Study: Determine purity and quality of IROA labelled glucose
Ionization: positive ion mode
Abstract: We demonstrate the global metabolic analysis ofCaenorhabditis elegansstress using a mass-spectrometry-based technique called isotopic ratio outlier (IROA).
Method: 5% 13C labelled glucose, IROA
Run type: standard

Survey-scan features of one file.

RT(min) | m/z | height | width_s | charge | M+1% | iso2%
0.67 | 81.521 | 4.5e6 | 1 | - | - | -
0.68 | 79.019 | 3.4e7 | 1 | - | - | -
0.68 | 90.526 | 4.0e7 | 4 | - | - | -
0.69 | 79.019 | 4.0e7 | 3 | - | - | -
0.69 | 125.986 | 1.8e7 | 3 | 1 | 3 | -
0.69 | 88.024 | 8.7e6 | 3 | - | - | -
0.69 | 82.538 | 8.1e6 | 4 | - | - | -
0.69 | 81.521 | 8.0e6 | 2 | - | - | -
0.69 | 128.019 | 7.6e6 | 4 | 1 | 4 | 15
0.69 | 102.034 | 5.0e6 | 4 | - | - | -
0.69 | 84.960 | 4.8e6 | 4 | - | - | -
0.69 | 142.541 | 4.8e6 | 4 | - | - | -
0.69 | 143.997 | 4.5e6 | 4 | 1 | 9 | -
0.69 | 110.009 | 4.4e6 | 4 | 1 | 12 | 15
0.69 | 151.035 | 3.2e6 | 3 | 1 | 12 | 15
0.69 | 91.028 | 2.6e6 | 4 | - | - | -
0.69 | 167.013 | 2.3e6 | 4 | - | - | -
0.69 | 79.520 | 2.0e6 | 3 | - | - | -
0.69 | 154.049 | 1.9e6 | 4 | - | - | -
0.69 | 102.971 | 1.7e6 | 3 | - | - | -
0.69 | 83.536 | 1.4e6 | 3 | - | - | -
0.69 | 145.044 | 1.3e6 | 4 | - | - | -
0.69 | 94.046 | 1.2e6 | 3 | - | - | -
0.69 | 161.012 | 1.2e6 | 4 | - | - | -
0.70 | 70.013 | 1.5e7 | 3 | - | - | -
0.70 | 99.532 | 5.8e6 | 4 | - | - | -
0.70 | 133.536 | 4.2e6 | 4 | - | - | -
0.70 | 142.039 | 1.4e6 | 4 | - | - | -
0.70 | 271.043 | 1.4e6 | 3 | - | - | -
0.70 | 122.028 | 1.3e6 | 4 | - | - | -
0.70 | 133.034 | 1.2e6 | 3 | - | - | -
0.72 | 89.042 | 2.6e7 | 1 | - | - | -
0.72 | 102.046 | 2.1e7 | 28 | - | - | -
0.75 | 90.977 | 1.1e7 | 1 | - | - | -
0.75 | 413.266 | 1.1e6 | 5 | - | - | -
0.76 | 288.922 | 1.2e6 | 3 | - | - | -
0.76 | 226.951 | 3.0e7 | 2 | 1 | 4 | 1
0.76 | 90.977 | 2.3e7 | 2 | 1 | 1 | -
0.76 | 158.964 | 9.1e6 | 2 | - | - | -
0.76 | 190.059 | 5.4e6 | 4 | - | - | -
0.76 | 239.162 | 3.1e6 | 4 | 1 | 11 | 5
0.76 | 362.926 | 2.8e6 | 2 | - | - | -
0.76 | 430.914 | 2.3e6 | 2 | - | - | -
0.76 | 136.073 | 1.8e6 | 4 | - | - | -
0.76 | 294.939 | 1.7e6 | 2 | - | - | -
0.76 | 169.047 | 1.5e6 | 4 | - | - | -
0.76 | 220.935 | 1.3e6 | 3 | - | - | -
0.76 | 498.901 | 1.2e6 | 2 | - | - | -
0.77 | 209.073 | 9.1e7 | 4 | 1 | 0 | 1
0.77 | 208.069 | 2.6e7 | 4 | - | - | -
0.77 | 191.062 | 2.0e7 | 4 | - | - | -
0.77 | 157.084 | 5.5e6 | 4 | 1 | 6 | -
0.77 | 207.066 | 3.1e6 | 4 | - | - | -
0.77 | 178.059 | 2.9e6 | 4 | - | - | -
0.77 | 147.045 | 2.4e6 | 4 | - | - | -
0.77 | 173.052 | 2.2e6 | 4 | - | - | -
0.77 | 122.058 | 1.9e6 | 4 | - | - | -
0.77 | 223.094 | 1.9e6 | 4 | 1 | 10 | -
0.77 | 185.115 | 1.6e6 | 4 | - | - | -
0.77 | 225.047 | 1.5e6 | 3 | - | - | -
0.77 | 171.099 | 1.3e6 | 4 | - | - | -
0.79 | 164.930 | 1.1e6 | 2 | - | - | -
0.80 | 225.035 | 3.4e6 | 1 | - | - | -
0.80 | 142.948 | 1.7e6 | 2 | - | - | -
0.80 | 139.531 | 2.9e6 | 1 | - | - | -
0.80 | 233.982 | 1.4e6 | 2 | - | - | -
0.80 | 280.995 | 1.2e6 | 1 | - | - | -
0.80 | 151.039 | 1.1e6 | 1 | - | - | -
0.81 | 140.068 | 1.5e7 | 6 | 1 | 6 | -
0.81 | 200.045 | 7.1e6 | 2 | 1 | 22 | -
0.81 | 200.546 | 4.3e6 | 2 | 2 | 36 | -
0.81 | 97.029 | 3.9e7 | 1 | - | - | -
0.81 | 85.029 | 3.8e7 | 1 | - | - | -
0.81 | 290.076 | 2.2e7 | 2 | - | - | -
0.81 | 290.577 | 2.2e7 | 2 | 2 | 50 | -
0.81 | 219.026 | 1.1e7 | 8 | - | - | -
0.81 | 298.563 | 6.4e6 | 3 | 2 | 57 | -
0.81 | 298.062 | 6.3e6 | 2 | - | - | -
0.81 | 220.030 | 3.4e6 | 8 | - | - | -
0.81 | 405.050 | 2.3e6 | 3 | - | - | -
0.81 | 406.054 | 1.5e6 | 3 | - | - | -
0.81 | 282.087 | 1.3e6 | 2 | - | - | -
0.81 | 129.045 | 1.2e6 | 1 | - | - | -
0.81 | 513.030 | 1.2e6 | 2 | 1 | 52 | -
0.81 | 283.090 | 1.1e6 | 1 | - | - | -
0.82 | 204.056 | 4.5e8 | 4 | 1 | 13 | 1
0.82 | 98.985 | 1.1e8 | 1 | - | - | -
0.82 | 383.116 | 5.5e7 | 3 | - | - | -
0.82 | 132.056 | 5.8e6 | 3 | - | - | -
0.82 | 221.063 | 2.6e6 | 2 | - | - | -
0.82 | 299.564 | 2.5e6 | 2 | 2 | 36 | -
0.82 | 208.030 | 1.6e6 | 3 | - | - | -
0.82 | 282.588 | 1.4e6 | 3 | - | - | -
0.82 | 208.531 | 1.2e6 | 3 | - | - | -
0.82 | 203.052 | 1.3e9 | 4 | - | - | -
0.82 | 384.119 | 3.4e7 | 3 | 1 | 33 | 8
0.82 | 135.067 | 5.1e6 | 3 | - | - | -
0.82 | 151.090 | 2.5e6 | 2 | - | - | -
0.82 | 380.609 | 1.4e6 | 2 | 2 | 49 | -
0.83 | 152.093 | 1.1e7 | 3 | - | - | -
